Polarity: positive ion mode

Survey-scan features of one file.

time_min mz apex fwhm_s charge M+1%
2.28 157.997 1.0e1 4 - -
2.28 484.142 3.0e0 4 - -
2.30 538.132 3.2e1 2 - -
2.31 102.095 7.1e0 2 - -
2.31 353.153 5.1e0 4 - -
2.31 202.950 5.1e0 4 - -
2.32 268.108 1.1e1 6 - -
2.32 159.026 2.3e0 3 - -
2.33 189.124 2.0e1 4 - -
2.33 484.142 3.0e0 4 - -
2.33 115.967 1.2e1 3 - -
2.33 130.053 5.1e0 3 - -
2.33 102.013 4.1e0 5 - -
2.35 143.963 6.6e0 4 - -
2.36 182.966 7.1e0 5 - -
2.37 107.076 2.0e0 3 - -
2.37 402.248 2.0e0 4 - -
2.38 156.963 6.1e0 5 - -
2.38 166.106 5.7e0 3 - -
2.38 102.089 9.1e0 4 - -
2.40 217.158 1.3e1 3 - -
2.41 100.510 9.1e0 5 - -
2.42 186.962 2.4e1 5 - -
2.42 117.937 9.1e0 4 - -
2.43 305.126 3.3e1 3 - -
2.43 121.086 2.1e1 5 - -
2.43 126.967 5.1e0 7 - -
2.43 110.019 5.1e0 3 - -
2.43 111.977 5.1e0 5 - -
2.43 308.088 5.1e0 5 - -
2.44 313.907 3.0e0 3 - -
2.44 112.017 5.1e0 5 - -
2.45 130.004 6.1e0 10 - -
2.47 158.001 1.6e1 6 - -
2.48 156.970 5.1e0 6 - -
2.48 125.969 2.0e0 8 - -
2.49 111.021 1.6e1 15 - -
2.49 114.975 8.1e0 4 - -
2.49 445.247 3.0e0 3 - -
2.52 159.975 5.5e0 4 - -
